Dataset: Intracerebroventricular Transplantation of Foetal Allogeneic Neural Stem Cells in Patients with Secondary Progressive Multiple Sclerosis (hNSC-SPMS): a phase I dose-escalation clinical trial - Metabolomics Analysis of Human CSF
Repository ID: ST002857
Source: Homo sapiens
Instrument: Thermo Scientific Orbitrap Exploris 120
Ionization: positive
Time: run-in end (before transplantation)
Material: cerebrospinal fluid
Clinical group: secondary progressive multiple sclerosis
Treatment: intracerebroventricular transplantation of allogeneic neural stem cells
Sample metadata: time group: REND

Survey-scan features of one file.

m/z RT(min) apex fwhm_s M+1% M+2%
68.9934 0.02 4.0e5 1 - -
138.4801 0.03 1.9e5 1 - -
119.0292 0.03 4.9e4 1 - -
158.0029 0.03 3.8e5 2 - -
105.0164 0.04 1.0e5 5 - -
78.5003 0.04 3.9e4 2 - -
142.9591 0.05 1.2e5 5 - -
582.2076 0.05 8.6e4 7 - -
172.0055 0.05 7.1e4 7 - -
101.0199 0.05 4.2e4 6 - -
193.9891 0.05 3.8e4 4 - -
112.5279 0.05 5.1e5 8 - -
110.5219 0.05 4.9e5 7 - -
109.0226 0.05 3.2e5 6 - -
180.9898 0.05 2.6e5 7 - -
448.2907 0.05 2.6e5 7 27 -
102.1279 0.05 1.8e5 9 - -
90.0054 0.05 1.5e5 6 - -
200.0005 0.05 1.2e5 6 - -
328.9155 0.05 1.0e5 4 - -
119.0295 0.05 1.0e5 6 - -
181.9882 0.05 9.9e4 6 - -
86.0064 0.05 8.5e4 5 - -
107.5176 0.05 7.1e4 7 - -
277.8601 0.05 5.6e4 6 - -
75.0997 0.05 4.3e4 4 - -
287.8889 0.06 4.7e5 4 - -
126.9721 0.06 3.5e5 6 - -
139.9633 0.06 2.9e5 7 - -
111.9685 0.06 2.4e5 6 - -
167.9985 0.06 2.4e5 7 - -
160.9644 0.06 1.8e5 4 - -
305.8994 0.06 1.2e5 4 - -
157.9739 0.06 1.1e5 7 - -
152.9949 0.06 8.1e4 7 - -
285.8936 0.06 7.0e4 3 - -
333.0474 0.06 6.6e4 5 - -
259.0286 0.06 5.7e4 6 - -
264.8729 0.06 4.9e4 5 - -
300.0551 0.06 4.1e4 8 - -
133.9269 0.06 3.9e4 3 - -
295.8707 0.06 3.9e4 4 - -
68.9935 0.06 5.4e5 3 - -
89.0084 0.06 3.1e5 12 - -
154.9669 0.06 2.0e5 8 - -
201.9909 0.06 1.1e5 7 - -
188.0005 0.06 1.1e5 7 - -
183.9856 0.06 1.1e5 6 - -
318.8866 0.06 8.6e4 5 - -
97.9689 0.06 6.8e4 5 - -
508.1887 0.06 6.5e4 6 - -
89.0108 0.06 5.9e4 5 - -
200.9957 0.06 5.8e4 7 - -
234.1319 0.06 5.6e4 5 - -
390.1114 0.06 4.6e4 4 - -
145.9855 0.06 4.0e4 6 - -
195.9934 0.07 2.8e5 12 - -
105.5201 0.07 1.9e5 8 - -
107.0199 0.07 1.7e5 5 - -
149.9880 0.07 6.9e4 6 - -
178.9749 0.07 6.9e4 9 - -
249.9573 0.07 6.0e4 4 - -
113.0295 0.07 5.5e4 4 - -
239.9954 0.07 4.6e4 9 - -
158.9722 0.07 4.0e4 15 - -
90.0072 0.07 3.2e5 6 - -
140.9618 0.07 1.3e5 8 - -
155.9936 0.07 8.2e4 7 - -
160.9696 0.07 5.4e4 6 - -
583.2084 0.07 3.9e4 9 - -
184.9855 0.08 6.0e5 32 - -
146.9803 0.08 3.2e5 11 - -
115.9642 0.08 2.6e5 2 - -
114.9643 0.08 1.0e5 7 - -
87.5057 0.08 6.0e4 4 - -
141.0147 0.08 4.6e4 4 - -
128.0424 0.08 4.3e4 31 - -
69.9937 0.08 4.0e4 6 - -
143.9590 0.08 1.4e5 21 - -
77.0011 0.08 7.5e4 5 - -
160.9725 0.08 6.8e4 5 - -
125.9643 0.08 5.6e4 7 - -
247.9433 0.08 5.5e4 7 - -
177.9797 0.08 4.8e4 6 - -
116.5243 0.08 8.5e4 7 - -
170.4880 0.08 7.7e4 6 - -
181.9959 0.08 6.8e4 4 - -
656.2266 0.08 5.4e4 7 - -
119.5175 0.08 4.4e4 8 - -
74.0600 0.08 4.3e4 5 - -
141.9834 0.08 4.0e4 8 - -
78.5003 0.08 3.9e4 3 - -
68.9935 0.09 4.5e5 5 - -
235.9598 0.09 6.1e4 4 - -
67.9959 0.09 6.0e4 4 - -
179.4933 0.09 5.8e4 5 - -
163.9838 0.09 4.7e4 3 - -
73.0465 0.09 3.8e4 3 - -
356.0693 0.10 4.3e4 24 - -
101.0118 0.11 1.1e5 5 - -
